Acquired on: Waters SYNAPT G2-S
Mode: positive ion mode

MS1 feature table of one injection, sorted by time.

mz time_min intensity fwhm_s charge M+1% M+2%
138.984 5.29 1.9e2 12 - - -
199.090 5.29 1.3e2 9 - - -
199.176 5.31 3.4e2 3 - - -
118.079 5.31 3.2e2 9 - - -
140.063 5.31 2.1e2 11 - - -
187.121 5.31 2.0e2 8 - - -
130.001 5.31 1.4e2 4 - - -
127.949 5.31 1.1e2 3 - - -
268.911 5.32 3.0e2 3 - - -
141.104 5.32 1.4e2 9 - - -
99.963 5.32 3.1e2 2 - - -
201.882 5.32 2.6e2 3 - - -
142.956 5.32 2.5e2 6 - - -
140.996 5.32 2.0e2 10 - - -
220.932 5.32 1.4e2 6 - - -
413.270 5.32 1.4e2 5 - - -
173.925 5.32 1.2e2 4 - - -
222.124 5.32 1.1e2 8 - - -
154.976 5.33 1.7e2 3 - - -
172.128 5.33 1.4e2 4 - - -
236.936 5.33 1.3e2 6 - - -
117.929 5.33 1.0e2 6 - - -
138.959 5.34 3.5e2 3 - - -
105.027 5.34 2.0e2 8 - - -
89.933 5.34 1.3e2 11 - - -
192.940 5.35 3.3e2 4 - - -
163.033 5.35 1.7e2 28 - - -
112.959 5.35 1.2e2 5 - - -
114.998 5.35 1.1e2 3 - - -
209.978 5.35 1.1e2 5 - - -
161.091 5.36 2.3e2 3 - - -
209.925 5.36 1.6e2 2 - - -
131.997 5.36 1.4e2 15 - - -
174.144 5.37 2.4e2 7 - - -
168.951 5.37 1.2e2 13 - - -
135.982 5.37 1.2e2 6 - - -
119.079 5.37 1.0e2 6 - - -
141.977 5.38 2.9e2 8 - - -
111.085 5.38 1.9e2 7 - - -
139.956 5.38 1.7e2 9 - - -
173.076 5.39 3.4e2 3 - - -
195.906 5.39 2.7e2 3 - - -
151.916 5.39 1.5e2 18 - - -
177.945 5.39 9.2e1 6 - - -
192.154 5.40 3.2e2 9 - - -
98.979 5.40 2.4e2 6 - - -
264.900 5.40 1.7e2 6 - - -
207.983 5.40 1.7e2 3 - - -
413.275 5.40 1.5e2 11 - - -
173.044 5.40 4.6e2 6 - - -
183.108 5.40 3.9e2 26 - - -
133.080 5.40 3.6e2 5 - - -
187.089 5.40 2.6e2 8 - - -
179.059 5.40 2.6e2 10 - - -
312.329 5.40 2.2e2 4 - - -
189.016 5.40 2.0e2 8 - - -
126.980 5.40 1.8e2 15 - - -
70.934 5.40 1.5e2 5 - - -
279.863 5.40 1.0e2 5 - - -
145.029 5.41 2.6e2 14 - - -
429.246 5.41 1.6e2 5 - - -
193.927 5.41 1.6e2 6 - - -
131.944 5.41 1.3e2 11 - - -
199.145 5.42 3.8e2 10 - - -
97.956 5.42 2.2e2 6 - - -
195.910 5.42 2.1e2 4 - - -
173.041 5.42 2.1e2 6 - - -
158.082 5.42 1.1e2 4 - - -
126.966 5.46 4.5e2 12 - - -
124.080 5.46 1.2e2 4 - - -
127.962 5.46 8.5e1 7 - - -
182.955 5.46 4.0e2 7 - - -
170.972 5.46 3.7e2 8 - - -
277.104 5.46 3.6e2 6 - - -
133.079 5.46 3.0e2 7 - - -
170.091 5.46 2.8e2 12 - - -
140.062 5.46 2.5e2 5 - - -
174.124 5.46 2.4e2 9 - - -
190.931 5.46 2.4e2 7 - - -
199.179 5.46 2.3e2 5 - - -
166.954 5.46 1.8e2 6 - - -
99.962 5.46 1.6e2 8 - - -
103.949 5.46 1.4e2 6 - - -
192.935 5.48 2.6e2 14 - - -
142.960 5.48 2.2e2 5 - - -
220.058 5.48 1.6e2 6 - - -
136.915 5.48 1.4e2 6 - - -
203.089 5.48 1.2e2 6 - - -
215.084 5.48 9.6e1 5 - - -
194.113 5.48 4.5e2 7 - - -
229.140 5.48 2.5e2 10 - - -
156.956 5.48 1.9e2 8 - - -
138.982 5.48 1.8e2 8 - - -
284.205 5.48 1.8e2 7 - - -
172.971 5.48 1.7e2 5 - - -
124.949 5.49 2.4e2 7 - - -
137.958 5.50 3.9e2 8 - - -
277.100 5.50 3.6e2 4 - - -
197.124 5.50 2.8e2 9 - - -
140.961 5.50 2.2e2 2 - - -
190.927 5.50 2.0e2 9 - - -
122.054 5.50 1.3e2 18 - - -
239.147 5.51 5.3e2 9 - - -
89.053 5.51 2.2e2 8 - - -
138.958 5.51 1.9e2 12 - - -
140.993 5.52 2.4e2 14 - - -
179.059 5.52 2.3e2 13 - - -
174.123 5.52 1.7e2 2 - - -
246.858 5.52 1.7e2 1 - - -
187.122 5.52 1.3e2 3 - - -
144.976 5.53 2.3e2 11 - - -
321.152 5.54 2.9e2 4 - - -
225.105 5.54 2.9e2 3 - - -
105.026 5.54 2.4e2 12 - - -
88.946 5.54 2.3e2 4 - - -
95.967 5.54 2.2e2 2 - - -
130.002 5.54 2.0e2 5 - - -
173.043 5.55 3.8e2 3 - - -
192.155 5.55 3.7e2 20 - - -
195.117 5.55 2.0e2 2 - - -
166.954 5.55 1.6e2 9 - - -
157.997 5.56 2.5e2 4 - - -
140.998 5.56 1.7e2 4 - - -
109.962 5.56 1.5e2 10 - - -
141.103 5.56 1.0e2 4 - - -
429.247 5.57 3.0e2 8 - - -
154.977 5.57 2.2e2 5 - - -
181.981 5.57 1.5e2 5 - - -
413.270 5.57 2.6e2 12 - - -
239.144 5.57 2.5e2 9 - - -
215.085 5.57 1.8e2 4 - - -
201.883 5.57 1.4e2 4 - - -
272.880 5.57 1.0e2 3 - - -
231.116 5.59 2.0e2 10 - - -
179.985 5.59 1.8e2 6 - - -
98.966 5.59 1.8e2 8 - - -
222.123 5.59 1.7e2 9 - - -
180.096 5.59 1.4e2 8 - - -
127.971 5.60 3.1e2 5 - - -
236.936 5.60 3.0e2 5 - - -
233.079 5.60 2.2e2 4 - - -
122.053 5.60 1.8e2 5 - - -
118.058 5.60 1.1e2 6 - - -
195.120 5.60 1.1e2 4 - - -
161.006 5.61 3.0e2 29 - - -
114.961 5.61 2.7e2 10 - - -
184.990 5.61 2.6e2 7 - - -
134.936 5.61 2.1e2 6 - - -
141.929 5.62 2.5e2 8 - - -
143.953 5.62 2.2e2 6 - - -
97.953 5.62 1.8e2 6 - - -
86.012 5.62 8.7e1 6 - - -
149.017 5.63 3.9e2 5 - - -
229.136 5.63 1.7e2 6 - - -
167.912 5.63 1.5e2 4 - - -
96.931 5.63 9.0e1 14 - - -
268.910 5.64 2.3e2 5 - - -
211.089 5.64 1.6e2 4 - - -
131.944 5.64 1.1e2 11 - - -
95.967 5.67 2.1e2 6 - - -
209.976 5.67 1.6e2 5 - - -
281.096 5.67 1.6e2 7 - - -
131.922 5.67 1.2e2 13 - - -
177.122 5.67 2.5e2 23 - - -
245.097 5.67 1.9e2 9 - - -
97.984 5.67 1.8e2 5 - - -
130.960 5.69 4.1e2 2 - - -
172.128 5.69 2.4e2 7 - - -
285.299 5.69 2.3e2 5 - - -
157.996 5.69 2.2e2 7 - - -
99.962 5.69 2.1e2 11 - - -
247.891 5.69 1.5e2 8 - - -
302.081 5.69 1.3e2 7 - - -
225.106 5.70 3.5e2 18 - - -
285.240 5.70 3.0e2 19 - - -
317.048 5.70 2.2e2 4 - - -
275.045 5.70 1.8e2 6 - - -
174.141 5.70 1.8e2 3 - - -
114.958 5.70 1.6e2 10 - - -
144.987 5.70 1.6e2 3 - - -
230.887 5.71 4.5e2 12 - - -
182.957 5.71 3.7e2 19 - - -
190.929 5.71 3.2e2 12 - - -
209.924 5.71 3.0e2 7 - - -
151.916 5.71 1.9e2 11 - - -
301.075 5.71 4.1e2 5 - - -
139.958 5.71 1.8e2 9 - - -
201.885 5.71 1.4e2 9 - - -
172.971 5.71 1.2e2 3 - - -
140.962 5.72 2.0e2 3 - - -
161.091 5.72 1.9e2 14 - - -
223.903 5.72 1.6e2 3 - - -
222.955 5.72 1.6e2 9 - - -
100.925 5.72 1.3e2 10 - - -
215.085 5.73 3.0e2 7 - - -
268.907 5.73 2.0e2 6 - - -
229.139 5.73 2.0e2 4 - - -
111.085 5.73 1.7e2 6 - - -
135.038 5.73 1.1e2 5 - - -
181.928 5.74 3.0e2 13 - - -
